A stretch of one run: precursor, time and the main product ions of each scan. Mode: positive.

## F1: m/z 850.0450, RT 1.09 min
#1 221.0816/112
#2 267.1063/112
#3 509.1570/156
#4 556.6866/119
#5 591.4462/105
#6 634.7885/137
#7 674.3978/112
#8 676.9969/107
#9 693.5496/107
#10 735.0593/121
#11 807.6439/163
#12 807.9978/999
#13 808.9850/189
#14 809.0709/144

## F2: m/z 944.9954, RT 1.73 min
#1 223.1317/539
#2 384.2011/475
#3 413.2679/309
#4 440.9201/452
#5 442.4826/309
#6 538.0104/396
#7 546.1374/365
#8 692.8693/428
#9 693.9005/349
#10 715.0731/357
#11 774.8566/396
#12 851.8392/333
#13 901.9932/365
#14 944.9979/999

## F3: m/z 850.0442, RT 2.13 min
#1 129.0493/60
#2 204.0806/66
#3 215.0930/73
#4 311.1836/89
#5 449.2232/72
#6 494.8736/73
#7 533.1200/92
#8 556.0955/72
#9 627.9802/60
#10 647.8058/60
#11 675.9708/67
#12 719.9340/80
#13 808.0019/999
#14 809.0206/172

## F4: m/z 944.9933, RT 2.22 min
#1 140.0677/411
#2 173.0750/216
#3 492.7313/196
#4 493.9013/418
#5 550.9279/189
#6 567.2230/236
#7 613.4647/223
#8 642.9177/371
#9 726.8901/452
#10 804.4727/310
#11 820.9626/304
#12 824.7889/250
#13 888.3139/243
#14 944.9931/999

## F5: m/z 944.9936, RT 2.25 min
#1 185.0350/410
#2 252.7972/410
#3 349.9710/589
#4 607.4235/410
#5 608.6881/440
#6 635.1888/779
#7 640.1432/470
#8 650.7689/600
#9 685.0112/440
#10 690.9708/460
#11 700.9818/400
#12 727.5759/430
#13 916.8892/450
#14 944.9896/999

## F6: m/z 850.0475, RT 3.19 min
#1 246.9185/122
#2 348.2144/128
#3 371.1212/130
#4 416.9417/98
#5 480.9943/109
#6 527.0196/113
#7 528.8831/98
#8 587.1852/98
#9 595.0629/100
#10 636.6179/124
#11 637.0041/96
#12 690.1824/113
#13 808.0051/999
#14 809.0084/365

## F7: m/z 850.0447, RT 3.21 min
#1 229.2753/114
#2 344.9873/139
#3 348.9566/129
#4 411.9918/174
#5 474.8755/149
#6 523.0522/139
#7 593.0570/127
#8 734.8436/186
#9 754.5836/137
#10 791.1149/127
#11 807.9982/999
#12 808.0754/119
#13 809.0017/278
#14 817.4636/129

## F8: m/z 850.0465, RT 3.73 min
#1 356.8506/109
#2 396.2834/87
#3 461.1530/115
#4 472.9106/118
#5 504.8062/91
#6 590.2330/104
#7 620.1737/92
#8 627.3027/96
#9 681.1561/98
#10 721.2092/137
#11 753.7262/92
#12 807.9976/999
#13 808.1389/96
#14 809.0020/261

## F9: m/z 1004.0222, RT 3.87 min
#1 229.1006/133
#2 404.9169/149
#3 413.2676/112
#4 597.7568/137
#5 689.3674/142
#6 727.6880/121
#7 767.7949/123
#8 942.3440/126
#9 943.5404/110
#10 943.9926/999
#11 944.1206/199
#12 944.9922/523
#13 946.9017/174
#14 992.4887/114

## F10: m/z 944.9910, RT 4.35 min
#1 226.1167/500
#2 325.2443/547
#3 386.9565/434
#4 471.8780/594
#5 574.2797/443
#6 680.9694/509
#7 706.9257/424
#8 726.9005/462
#9 737.8802/547
#10 743.1597/462
#11 807.9711/481
#12 833.9078/472
#13 846.5266/462
#14 944.9991/999

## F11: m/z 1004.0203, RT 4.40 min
#1 127.0876/115
#2 140.0667/138
#3 242.0572/124
#4 394.9905/176
#5 397.0040/151
#6 790.8629/151
#7 803.9813/111
#8 878.0404/111
#9 920.2932/129
#10 924.5798/136
#11 943.9921/999
#12 944.9852/310
#13 945.9818/142
#14 972.1782/133

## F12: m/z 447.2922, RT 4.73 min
#1 161.0549/104
#2 174.8788/85
#3 185.0593/88
#4 189.0148/88
#5 209.0976/85
#6 234.9048/83
#7 264.8044/100
#8 297.1933/80
#9 319.1783/81
#10 335.2067/119
#11 339.2147/81
#12 389.2592/88
#13 398.8915/88
#14 447.2918/999

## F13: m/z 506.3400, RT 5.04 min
#1 213.0745/287
#2 224.9524/383
#3 249.1568/389
#4 250.8415/305
#5 279.1954/257
#6 289.0697/299
#7 332.8598/281
#8 373.2571/287
#9 378.0383/275
#10 378.3012/269
#11 395.1090/293
#12 432.0986/257
#13 448.8946/317
#14 506.3371/999

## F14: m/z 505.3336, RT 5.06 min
#1 172.9494/78
#2 213.1123/93
#3 229.0797/102
#4 252.9617/103
#5 304.9019/76
#6 315.0510/73
#7 329.9612/70
#8 384.0295/78
#9 405.1571/78
#10 408.9511/73
#11 413.1425/72
#12 423.9477/87
#13 447.0251/76
#14 505.3339/999

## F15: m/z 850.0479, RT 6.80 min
#1 115.0757/150
#2 117.0931/164
#3 157.1236/156
#4 159.1434/137
#5 175.1309/142
#6 291.2131/148
#7 308.0827/150
#8 309.2666/156
#9 389.1534/148
#10 424.2957/150
#11 699.0885/159
#12 807.9975/999
#13 809.0064/293
#14 850.0397/183

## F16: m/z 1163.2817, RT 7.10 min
#1 117.9968/105
#2 187.8634/91
#3 242.2840/999
#4 243.2877/164
#5 245.0542/97
#6 279.0229/89
#7 323.0435/124
#8 425.1316/107
#9 494.1445/93
#10 627.8361/107
#11 739.0421/93
#12 921.9993/369
#13 922.9854/97
#14 943.9908/93

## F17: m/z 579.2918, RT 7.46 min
#1 135.0013/141
#2 246.0416/148
#3 301.0924/162
#4 301.1397/999
#5 302.1429/188
#6 313.9442/148
#7 320.2343/166
#8 331.0962/122
#9 337.0547/131
#10 341.1986/120
#11 341.2353/122
#12 355.1931/143
#13 490.1888/122
#14 562.4894/155

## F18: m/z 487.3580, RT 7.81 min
#1 105.0702/143
#2 118.0853/99
#3 162.0479/141
#4 174.9761/86
#5 177.1628/73
#6 193.9274/103
#7 246.8591/82
#8 251.1785/123
#9 283.2156/73
#10 315.1322/75
#11 378.2008/115
#12 427.1134/121
#13 429.2646/123
#14 487.3615/999

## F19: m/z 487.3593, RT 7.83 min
#1 192.9818/139
#2 244.8767/131
#3 269.1112/103
#4 292.2249/120
#5 312.2030/120
#6 324.3308/160
#7 325.3268/167
#8 355.1554/116
#9 359.9969/137
#10 367.0311/112
#11 405.9658/129
#12 419.1725/131
#13 452.2323/108
#14 487.3597/999

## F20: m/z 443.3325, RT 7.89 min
#1 123.0531/94
#2 151.1441/82
#3 156.0391/111
#4 213.0049/90
#5 221.0372/106
#6 261.1426/98
#7 266.9373/82
#8 271.2318/82
#9 272.8350/92
#10 285.1290/125
#11 327.2191/115
#12 336.2194/141
#13 403.2947/125
#14 443.3318/999

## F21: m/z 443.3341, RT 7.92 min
#1 113.0636/117
#2 209.8862/98
#3 212.9993/82
#4 266.8823/91
#5 282.1129/94
#6 284.2605/77
#7 315.1994/61
#8 340.1786/89
#9 347.0767/96
#10 348.8937/65
#11 355.0021/77
#12 372.1560/85
#13 395.2359/63
#14 443.3322/999

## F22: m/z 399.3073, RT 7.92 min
#1 95.0827/134
#2 123.1169/109
#3 135.0868/148
#4 145.1035/119
#5 167.0174/134
#6 232.1923/101
#7 245.2285/88
#8 250.1307/101
#9 289.8952/105
#10 296.3045/121
#11 340.1860/113
#12 349.1982/105
#13 387.2659/92
#14 399.3096/999

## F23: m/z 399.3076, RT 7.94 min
#1 84.0505/118
#2 96.0836/96
#3 107.0870/98
#4 185.0758/80
#5 188.9303/100
#6 242.8932/130
#7 257.1365/85
#8 297.2931/113
#9 312.3052/102
#10 340.3657/92
#11 347.2953/67
#12 353.3486/78
#13 384.2987/85
#14 399.3076/999

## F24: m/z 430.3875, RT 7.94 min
#1 83.0838/59
#2 100.9128/63
#3 109.0978/56
#4 122.8370/61
#5 135.1237/73
#6 137.1299/63
#7 173.0045/84
#8 187.9207/58
#9 189.1189/74
#10 267.0837/71
#11 310.0540/90
#12 311.2935/999
#13 312.2970/548
#14 430.3840/194

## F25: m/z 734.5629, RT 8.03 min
#1 86.0929/107
#2 89.0636/62
#3 90.9761/51
#4 106.9655/63
#5 124.9976/57
#6 184.0729/999
#7 185.0769/63
#8 186.0806/74
#9 450.3742/62
#10 548.1924/63
#11 670.6962/55
#12 689.4982/67
#13 693.5284/61
#14 734.5650/58

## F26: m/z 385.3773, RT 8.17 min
#1 94.0774/99
#2 95.0827/78
#3 139.1086/89
#4 157.0116/55
#5 160.0978/100
#6 183.0665/81
#7 185.0243/86
#8 253.1262/83
#9 309.0606/68
#10 324.2881/64
#11 324.3277/999
#12 324.3704/87
#13 325.3277/372
#14 326.3281/80

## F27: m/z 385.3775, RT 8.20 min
#1 80.9558/91
#2 149.1031/139
#3 183.2117/120
#4 223.0188/95
#5 267.2687/89
#6 280.2062/81
#7 283.0518/77
#8 324.3250/999
#9 325.3323/197
#10 326.3280/95
#11 348.2922/128
#12 361.1444/114
#13 365.1029/95
#14 367.3321/135

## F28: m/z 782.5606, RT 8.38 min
#1 86.0966/170
#2 146.9796/104
#3 157.1236/120
#4 169.0814/141
#5 184.0732/999
#6 185.0810/238
#7 275.0986/127
#8 301.1854/118
#9 314.2787/111
#10 443.1558/132
#11 447.2663/139
#12 527.2339/127
#13 641.3913/141
#14 726.5523/132

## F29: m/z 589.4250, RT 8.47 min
#1 142.9564/130
#2 173.0515/128
#3 186.0722/128
#4 207.1048/123
#5 233.1588/125
#6 235.1458/118
#7 240.1591/188
#8 261.0785/183
#9 288.9381/116
#10 311.2941/147
#11 319.1537/142
#12 397.2142/135
#13 448.1918/128
#14 589.4255/999

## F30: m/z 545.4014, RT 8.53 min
#1 116.1085/127
#2 132.0998/88
#3 186.9218/103
#4 213.0658/86
#5 221.1968/96
#6 310.1867/91
#7 346.1956/109
#8 358.1098/84
#9 371.2552/114
#10 372.9385/100
#11 457.3193/109
#12 459.3194/83
#13 525.5555/98
#14 545.4025/999

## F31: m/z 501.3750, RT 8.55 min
#1 147.0856/71
#2 175.0445/76
#3 207.0075/104
#4 217.0859/116
#5 242.2769/77
#6 242.8497/70
#7 331.1250/58
#8 362.1916/61
#9 371.1556/67
#10 398.1932/83
#11 443.3275/65
#12 457.2896/67
#13 499.3616/61
#14 501.3742/999

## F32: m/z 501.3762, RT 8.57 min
#1 98.0577/90
#2 117.9622/89
#3 135.1167/85
#4 170.0158/108
#5 181.9495/96
#6 205.0416/110
#7 285.1089/132
#8 339.1783/101
#9 436.7308/90
#10 442.2859/84
#11 462.9692/101
#12 467.3164/89
#13 485.3637/101
#14 501.3749/999

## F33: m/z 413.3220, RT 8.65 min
#1 91.0518/86
#2 109.0978/79
#3 116.0700/79
#4 135.1144/99
#5 181.0495/126
#6 189.0231/86
#7 219.1793/93
#8 247.0903/96
#9 282.3199/106
#10 291.0775/81
#11 352.3493/131
#12 357.1363/98
#13 368.3386/76
#14 413.3235/999

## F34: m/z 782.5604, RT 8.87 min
#1 64.0119/76
#2 86.1002/103
#3 140.0879/88
#4 144.0612/85
#5 149.1298/79
#6 184.0723/999
#7 387.3359/72
#8 421.2342/81
#9 483.1370/75
#10 495.3866/75
#11 579.0054/83
#12 600.5181/87
#13 723.5439/102
#14 782.5693/160

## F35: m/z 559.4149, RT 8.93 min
#1 148.0370/106
#2 221.1376/133
#3 225.0389/124
#4 225.0598/104
#5 285.8175/110
#6 313.2787/117
#7 333.2915/126
#8 374.0871/104
#9 377.3043/110
#10 382.7800/124
#11 385.2536/101
#12 442.3485/122
#13 443.3524/140
#14 559.4165/999

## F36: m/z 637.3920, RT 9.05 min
#1 129.0628/91
#2 139.0827/84
#3 154.1058/91
#4 169.0762/100
#5 183.0529/100
#6 213.1093/141
#7 301.2130/169
#8 385.2653/99
#9 393.3015/90
#10 441.3231/123
#11 463.2998/189
#12 491.3352/360
#13 570.6035/124
#14 637.3905/999

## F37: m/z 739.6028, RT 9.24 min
#1 123.0419/123
#2 184.0745/478
#3 186.0776/115
#4 361.3144/113
#5 363.7519/120
#6 377.2918/117
#7 381.2962/999
#8 381.3813/115
#9 382.2971/425
#10 383.3118/96
#11 391.3408/107
#12 472.0941/93
#13 497.3354/96
#14 599.5323/97

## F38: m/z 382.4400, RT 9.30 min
#1 95.0865/47
#2 97.1053/51
#3 136.1190/49
#4 150.1389/47
#5 157.1236/57
#6 186.2224/82
#7 212.2339/127
#8 214.2516/383
#9 215.2554/100
#10 216.2607/46
#11 217.2675/56
#12 324.3210/273
#13 350.3801/43
#14 382.4384/999

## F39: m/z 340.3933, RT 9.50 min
#1 96.0426/89
#2 107.0848/97
#3 109.1040/114
#4 123.1235/115
#5 135.0012/61
#6 135.0382/89
#7 191.1828/95
#8 208.0269/89
#9 211.2042/91
#10 225.0479/67
#11 240.2268/73
#12 296.2997/65
#13 315.3440/79
#14 340.3921/999

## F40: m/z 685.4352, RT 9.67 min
#1 141.1237/164
#2 147.9112/145
#3 171.0979/233
#4 227.1296/546
#5 274.1070/136
#6 330.0008/140
#7 413.2191/177
#8 415.2279/222
#9 483.3630/181
#10 544.3313/138
#11 552.3375/209
#12 653.4626/138
#13 654.5267/151
#14 685.4341/999

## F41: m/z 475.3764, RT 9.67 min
#1 109.0977/132
#2 179.1739/116
#3 183.0825/108
#4 242.1314/110
#5 248.1725/116
#6 303.2483/138
#7 307.1099/118
#8 327.1362/108
#9 376.3357/122
#10 396.3783/110
#11 415.3635/128
#12 473.3167/110
#13 473.3539/152
#14 475.3726/999

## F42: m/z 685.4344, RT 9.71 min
#1 101.0665/121
#2 178.1164/115
#3 193.0480/126
#4 211.2358/116
#5 227.1234/148
#6 367.2099/120
#7 383.3111/153
#8 397.2224/123
#9 415.2336/261
#10 479.3256/124
#11 483.3668/194
#12 484.3522/148
#13 613.4494/127
#14 685.4343/999

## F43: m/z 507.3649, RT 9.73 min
#1 101.0684/86
#2 111.0644/78
#3 115.0953/102
#4 118.0874/87
#5 181.0787/141
#6 226.1824/81
#7 252.1465/95
#8 280.1594/92
#9 371.1898/79
#10 377.1883/82
#11 505.3305/107
#12 505.3828/226
#13 505.4207/292
#14 507.3649/999

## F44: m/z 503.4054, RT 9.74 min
#1 119.0094/144
#2 121.1026/160
#3 123.0087/147
#4 142.0759/162
#5 168.0386/142
#6 179.1499/135
#7 189.0530/149
#8 269.7603/169
#9 291.1518/142
#10 293.1743/147
#11 347.2873/156
#12 457.2788/271
#13 501.3902/433
#14 503.4043/999

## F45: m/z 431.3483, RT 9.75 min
#1 83.0854/185
#2 109.0997/197
#3 132.1020/152
#4 161.0977/177
#5 164.9913/152
#6 191.0508/177
#7 193.1253/142
#8 198.0095/175
#9 213.0483/202
#10 230.9849/144
#11 267.0934/182
#12 378.9895/147
#13 429.3372/207
#14 431.3498/999

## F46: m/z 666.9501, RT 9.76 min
#1 87.0444/632
#2 115.0772/537
#3 200.1187/570
#4 203.1298/693
#5 261.1700/594
#6 420.8058/382
#7 495.2699/396
#8 515.3291/443
#9 607.3895/434
#10 608.3962/382
#11 626.4813/372
#12 663.4501/999
#13 664.4502/839
#14 666.9507/542

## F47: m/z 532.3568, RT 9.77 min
#1 89.0561/179
#2 219.0966/170
#3 224.1064/196
#4 256.1266/207
#5 333.2419/185
#6 361.2726/190
#7 379.7987/176
#8 462.3702/173
#9 472.4696/185
#10 529.4200/406
#11 529.8156/204
#12 530.3528/224
#13 530.5231/201
#14 532.3533/999

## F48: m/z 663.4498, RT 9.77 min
#1 87.0428/343
#2 145.0842/191
#3 229.1367/202
#4 477.3631/252
#5 495.2641/999
#6 496.2639/367
#7 505.3415/322
#8 551.3286/420
#9 607.3853/393
#10 608.3928/294
#11 661.0267/186
#12 661.4279/215
#13 661.4750/291
#14 663.4454/496

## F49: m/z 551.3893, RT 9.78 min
#1 133.1001/150
#2 175.1470/138
#3 179.1393/130
#4 190.0136/135
#5 243.2896/159
#6 250.1366/164
#7 291.8816/154
#8 337.0142/183
#9 340.9302/166
#10 341.3028/157
#11 384.3176/154
#12 504.2479/147
#13 549.3795/263
#14 551.3885/999

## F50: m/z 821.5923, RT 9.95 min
#1 89.0598/126
#2 171.0956/140
#3 175.1286/147
#4 184.0701/322
#5 195.0028/131
#6 252.9014/117
#7 271.9391/147
#8 410.7658/120
#9 433.3622/133
#10 459.3788/205
#11 469.3767/147
#12 483.1631/140
#13 691.3049/142
#14 821.5905/999

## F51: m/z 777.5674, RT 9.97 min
#1 95.0827/102
#2 107.9650/100
#3 117.0897/173
#4 175.1313/158
#5 178.1218/104
#6 329.2575/125
#7 360.3214/113
#8 415.3475/104
#9 607.3857/114
#10 663.4622/107
#11 669.4355/114
#12 693.9838/144
#13 694.9846/109
#14 777.5699/999

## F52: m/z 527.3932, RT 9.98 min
#1 108.0497/136
#2 170.1143/145
#3 255.7865/161
#4 277.1102/136
#5 284.3006/148
#6 285.7839/143
#7 292.9968/161
#8 315.1851/136
#9 319.2708/143
#10 333.2480/152
#11 469.3823/152
#12 524.8358/134
#13 525.8473/152
#14 527.3927/999

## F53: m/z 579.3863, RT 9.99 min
#1 162.0479/133
#2 169.0556/163
#3 281.1715/223
#4 299.2284/339
#5 299.2670/156
#6 321.1968/398
#7 322.1972/154
#8 344.1902/147
#9 467.2652/154
#10 467.3294/144
#11 519.4488/137
#12 531.4279/156
#13 559.3537/149
#14 579.3890/999

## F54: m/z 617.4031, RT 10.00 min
#1 87.0454/263
#2 99.0938/267
#3 175.1366/238
#4 177.1178/433
#5 206.2103/238
#6 215.1535/256
#7 231.1030/281
#8 273.2062/278
#9 293.2078/296
#10 310.1938/224
#11 614.4070/256
#12 615.4474/768
#13 615.5264/242
#14 617.4020/999

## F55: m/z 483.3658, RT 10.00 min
#1 111.0813/169
#2 114.0719/140
#3 134.0191/135
#4 137.1332/190
#5 142.9421/154
#6 170.9996/173
#7 209.1495/156
#8 226.8707/142
#9 235.1701/156
#10 273.1536/132
#11 335.2943/132
#12 414.3071/132
#13 417.3310/140
#14 483.3647/999

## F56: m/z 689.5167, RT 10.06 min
#1 87.0472/75
#2 115.0733/80
#3 160.1455/70
#4 277.2459/75
#5 295.1887/74
#6 381.3036/76
#7 422.1364/67
#8 430.1629/70
#9 519.4015/96
#10 535.3484/67
#11 685.4350/101
#12 686.4423/69
#13 687.4382/109
#14 689.5153/999

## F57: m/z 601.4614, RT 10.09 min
#1 89.0599/58
#2 92.0695/52
#3 111.1168/40
#4 125.0566/51
#5 169.8525/42
#6 177.1125/48
#7 203.0199/42
#8 237.1067/44
#9 344.3450/66
#10 435.3692/44
#11 567.2297/43
#12 599.4154/50
#13 599.4691/57
#14 601.4637/999

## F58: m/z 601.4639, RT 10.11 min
#1 184.8955/31
#2 185.0837/33
#3 204.0578/25
#4 296.2928/29
#5 311.2834/32
#6 321.2629/27
#7 433.3626/59
#8 434.3613/28
#9 469.3338/30
#10 483.0627/36
#11 541.4135/27
#12 564.9667/26
#13 599.5223/29
#14 601.4645/999

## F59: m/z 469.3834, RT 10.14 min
#1 95.0840/82
#2 97.0994/73
#3 135.1158/86
#4 211.2012/74
#5 229.0946/87
#6 270.2536/78
#7 307.3293/64
#8 349.2238/67
#9 392.1550/83
#10 422.4304/75
#11 449.1051/68
#12 449.4337/71
#13 467.3290/70
#14 469.3855/999

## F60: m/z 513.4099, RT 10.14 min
#1 85.0062/30
#2 97.0680/31
#3 97.0994/35
#4 125.0965/34
#5 190.8777/31
#6 256.2730/28
#7 262.8639/43
#8 331.2007/30
#9 365.8132/32
#10 381.3383/35
#11 469.6955/28
#12 470.5748/28
#13 511.3933/52
#14 513.4106/999

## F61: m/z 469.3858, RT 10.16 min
#1 95.0858/52
#2 106.0485/40
#3 107.0869/49
#4 121.1026/40
#5 148.0443/40
#6 184.8945/42
#7 249.2542/41
#8 273.1273/52
#9 332.7762/39
#10 347.3247/66
#11 409.1804/46
#12 431.3760/42
#13 467.3122/51
#14 469.3847/999

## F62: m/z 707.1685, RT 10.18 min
#1 188.0732/187
#2 214.1525/180
#3 233.1837/170
#4 247.0934/177
#5 299.0697/252
#6 301.0607/170
#7 355.0659/187
#8 357.0604/237
#9 358.8739/187
#10 447.1108/177
#11 551.3345/185
#12 621.2140/187
#13 705.6000/242
#14 707.1680/999

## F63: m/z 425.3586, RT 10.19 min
#1 95.0575/126
#2 97.1014/117
#3 98.9751/102
#4 103.0587/106
#5 121.1004/109
#6 137.1089/124
#7 139.1156/109
#8 168.0156/121
#9 199.0965/117
#10 217.1973/107
#11 303.3004/109
#12 367.3571/147
#13 405.3813/107
#14 425.3583/999

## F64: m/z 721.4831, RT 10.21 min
#1 87.0440/136
#2 98.9910/149
#3 184.0726/176
#4 185.0756/212
#5 200.1272/159
#6 203.1292/149
#7 229.1414/163
#8 399.2332/186
#9 437.2078/140
#10 511.0425/134
#11 533.3873/170
#12 534.3781/237
#13 719.4622/140
#14 721.4871/999

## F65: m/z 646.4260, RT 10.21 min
#1 157.1255/211
#2 206.1361/137
#3 242.2769/133
#4 243.2836/139
#5 273.2488/122
#6 277.0970/139
#7 353.7932/125
#8 404.3573/127
#9 630.6136/199
#10 631.6404/173
#11 643.2856/129
#12 643.4614/336
#13 644.4888/160
#14 646.4196/999

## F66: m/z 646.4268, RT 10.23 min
#1 117.0938/269
#2 151.0733/205
#3 157.1207/252
#4 215.1667/201
#5 216.1673/208
#6 252.2730/232
#7 264.1839/188
#8 264.2690/259
#9 278.8270/232
#10 346.9803/198
#11 612.6107/375
#12 630.6179/416
#13 631.6229/430
#14 646.4256/999

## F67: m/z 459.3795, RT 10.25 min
#1 107.0498/129
#2 162.9956/163
#3 201.1604/182
#4 206.8501/166
#5 226.0120/145
#6 250.7281/148
#7 359.3370/140
#8 375.3183/145
#9 375.3761/153
#10 418.3628/148
#11 456.3588/187
#12 457.3697/155
#13 457.4211/137
#14 459.3797/999

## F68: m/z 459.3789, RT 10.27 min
#1 149.1298/124
#2 154.1305/113
#3 184.8945/167
#4 242.8497/111
#5 319.2602/119
#6 321.2345/128
#7 353.2923/142
#8 392.3127/117
#9 403.3865/115
#10 411.1610/107
#11 411.2646/165
#12 457.2832/122
#13 457.3394/157
#14 459.3818/999

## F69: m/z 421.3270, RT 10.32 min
#1 91.0576/199
#2 95.0908/168
#3 138.1092/160
#4 146.9819/221
#5 149.0228/999
#6 150.0275/163
#7 151.0294/174
#8 221.0557/171
#9 221.2263/171
#10 239.0728/185
#11 317.2777/160
#12 321.1396/340
#13 405.3772/166
#14 419.3967/160

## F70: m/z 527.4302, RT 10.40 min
#1 88.0702/94
#2 175.0391/107
#3 184.8835/85
#4 190.9068/205
#5 298.1879/83
#6 357.1622/82
#7 427.9972/83
#8 471.2045/82
#9 472.3789/91
#10 524.6032/88
#11 524.8081/87
#12 525.4165/132
#13 525.4526/120
#14 527.4263/999

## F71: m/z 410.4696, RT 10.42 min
#1 56.0520/72
#2 90.9779/79
#3 95.0875/91
#4 97.1033/89
#5 107.0848/93
#6 169.1253/69
#7 175.9530/119
#8 184.0764/77
#9 186.2267/77
#10 242.2793/129
#11 243.2804/80
#12 275.1679/86
#13 398.7249/72
#14 410.4702/999

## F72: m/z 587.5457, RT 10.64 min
#1 80.9451/123
#2 107.0889/157
#3 135.0936/152
#4 203.1078/126
#5 227.1462/123
#6 271.2413/147
#7 334.2031/128
#8 348.0066/133
#9 440.3649/128
#10 455.3532/145
#11 531.2582/150
#12 571.4016/152
#13 585.4839/344
#14 587.5480/999

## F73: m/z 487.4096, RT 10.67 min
#1 86.0910/94
#2 159.1058/97
#3 229.2422/77
#4 254.9860/98
#5 255.2273/78
#6 256.2753/136
#7 321.1312/80
#8 372.1750/80
#9 423.2809/83
#10 429.2771/86
#11 473.3908/95
#12 485.3562/108
#13 485.3925/153
#14 487.4072/999

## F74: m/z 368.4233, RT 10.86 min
#1 99.0860/101
#2 109.1011/78
#3 127.1505/81
#4 149.1251/77
#5 165.0554/73
#6 173.0332/75
#7 183.1849/89
#8 324.2416/95
#9 324.3232/508
#10 325.3292/228
#11 339.3396/75
#12 349.3181/87
#13 366.4094/93
#14 368.4240/999

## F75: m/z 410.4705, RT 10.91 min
#1 45.0340/122
#2 109.0999/103
#3 214.2511/112
#4 216.9221/93
#5 242.2874/132
#6 243.2888/139
#7 261.2520/96
#8 270.3226/83
#9 286.7629/85
#10 324.6534/101
#11 349.3283/86
#12 368.1976/86
#13 390.3429/79
#14 410.4713/999

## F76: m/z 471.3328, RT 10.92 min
#1 115.9672/104
#2 184.8865/140
#3 190.9000/91
#4 191.0291/115
#5 226.2455/89
#6 307.7969/87
#7 367.0504/98
#8 391.3528/102
#9 437.1550/94
#10 456.9159/153
#11 469.2310/89
#12 469.3231/202
#13 469.3950/136
#14 471.3306/999

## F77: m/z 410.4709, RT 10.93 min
#1 81.0703/102
#2 109.0998/95
#3 179.2033/102
#4 183.1845/82
#5 193.0703/82
#6 195.8756/89
#7 214.2533/179
#8 233.8125/102
#9 242.2890/142
#10 273.1142/104
#11 337.3543/86
#12 373.3917/86
#13 408.4087/95
#14 410.4678/999

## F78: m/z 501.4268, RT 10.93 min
#1 97.1034/254
#2 126.0500/263
#3 146.9146/250
#4 154.8619/363
#5 176.0691/250
#6 177.0094/263
#7 271.2416/250
#8 283.2525/268
#9 403.2349/336
#10 455.2812/291
#11 457.2647/931
#12 498.4178/263
#13 499.3673/291
#14 501.4274/999

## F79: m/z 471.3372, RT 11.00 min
#1 132.0474/98
#2 171.0023/82
#3 184.9109/75
#4 189.0151/94
#5 361.6776/91
#6 391.9902/75
#7 413.1712/88
#8 426.3336/74
#9 427.3151/85
#10 427.7097/91
#11 469.3156/79
#12 469.3726/157
#13 469.3835/120
#14 471.3354/999

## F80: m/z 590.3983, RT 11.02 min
#1 175.1300/154
#2 237.1160/110
#3 244.8581/119
#4 360.7480/128
#5 409.2649/112
#6 438.2901/127
#7 448.3349/119
#8 549.0027/115
#9 587.5489/999
#10 587.6440/127
#11 588.3907/179
#12 588.5527/954
#13 588.8851/127
#14 590.3947/187

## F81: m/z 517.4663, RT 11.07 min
#1 162.0630/98
#2 184.8828/121
#3 300.1546/121
#4 377.7870/124
#5 424.9345/144
#6 427.2734/102
#7 457.3531/103
#8 468.3007/100
#9 469.0710/102
#10 469.3140/119
#11 515.3569/498
#12 515.4349/368
#13 515.4918/128
#14 517.4656/999

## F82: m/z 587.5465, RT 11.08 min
#1 118.0939/155
#2 130.0901/131
#3 134.0144/148
#4 157.1011/164
#5 197.1210/131
#6 244.8579/136
#7 290.9484/155
#8 291.2130/183
#9 320.8568/145
#10 355.2864/150
#11 431.3138/155
#12 565.8931/155
#13 585.4794/138
#14 587.5485/999

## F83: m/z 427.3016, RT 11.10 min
#1 75.0922/185
#2 107.0868/148
#3 137.1274/154
#4 166.0911/130
#5 184.8891/135
#6 185.9040/172
#7 195.0057/132
#8 277.1796/204
#9 321.7262/162
#10 365.7525/138
#11 369.1362/135
#12 382.3018/138
#13 425.2953/125
#14 427.3008/999

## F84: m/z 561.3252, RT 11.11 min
#1 135.0820/160
#2 184.8944/150
#3 211.2041/162
#4 224.9793/187
#5 278.1767/162
#6 282.2753/199
#7 471.3816/165
#8 473.2566/155
#9 515.3154/207
#10 516.3136/180
#11 559.3793/999
#12 559.4259/300
#13 559.5166/905
#14 561.3192/864

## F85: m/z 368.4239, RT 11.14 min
#1 79.9022/36
#2 95.0880/32
#3 109.0972/44
#4 123.0419/31
#5 137.1345/32
#6 172.1400/31
#7 184.1763/30
#8 185.1298/33
#9 215.0552/30
#10 227.1013/34
#11 324.3272/254
#12 325.3296/33
#13 330.2900/32
#14 368.4236/999

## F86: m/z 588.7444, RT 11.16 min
#1 81.0310/593
#2 99.0820/515
#3 117.0888/710
#4 120.9867/492
#5 145.0197/562
#6 181.9466/492
#7 215.1427/531
#8 216.9210/554
#9 233.1732/500
#10 351.2244/999
#11 389.2474/765
#12 409.2809/570
#13 437.2711/476
#14 521.3780/694

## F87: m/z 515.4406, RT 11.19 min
#1 96.9233/246
#2 101.0925/260
#3 256.2701/287
#4 257.3053/246
#5 268.9972/242
#6 278.1470/233
#7 283.2559/274
#8 284.2593/251
#9 336.7982/420
#10 375.2763/269
#11 401.2018/269
#12 427.2943/264
#13 513.4219/342
#14 515.4432/999

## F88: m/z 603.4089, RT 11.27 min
#1 255.1162/144
#2 293.1738/125
#3 310.3094/149
#4 350.1906/130
#5 364.9928/144
#6 457.9871/172
#7 462.3622/137
#8 486.3516/137
#9 511.4248/160
#10 533.4921/137
#11 600.3949/146
#12 601.4583/304
#13 601.5141/216
#14 603.4025/999

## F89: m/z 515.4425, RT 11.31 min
#1 80.9469/406
#2 101.0725/484
#3 115.9650/453
#4 172.9784/492
#5 261.2229/406
#6 291.9531/414
#7 307.8071/461
#8 354.8146/437
#9 383.1497/437
#10 411.2687/531
#11 467.3336/585
#12 513.4323/734
#13 513.4811/437
#14 515.4450/999

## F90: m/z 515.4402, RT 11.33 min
#1 107.9670/164
#2 184.8936/137
#3 191.2020/201
#4 242.8434/132
#5 261.1425/139
#6 318.7970/142
#7 471.4248/149
#8 497.3575/129
#9 500.4477/139
#10 502.4330/154
#11 512.5062/149
#12 513.4077/360
#13 513.5228/171
#14 515.4406/999

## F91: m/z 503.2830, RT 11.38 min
#1 85.0467/125
#2 126.0301/136
#3 163.0035/151
#4 176.0562/130
#5 184.9732/125
#6 238.2134/134
#7 291.1254/158
#8 387.2233/151
#9 399.2334/130
#10 458.2784/209
#11 501.3251/158
#12 501.3757/204
#13 501.4273/356
#14 503.2829/999

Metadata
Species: Mus musculus
Instrument: maXis
Run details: blank or medium control
Study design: Untargeted metabolomics of duodenum tissue from germ-free and specific-pathogen-free mice to see how the gut microbiota shapes the small-intestine metabolome, including bile acids. Several animals per group, with QC mixes and blanks.
Run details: material: duodenum tissue; method: C18 reverse phase, ESI positive, maXis impact HD; extract: methanol-water (7:3)
Study: GF vs. SPF Mouse Duodenum
Accession: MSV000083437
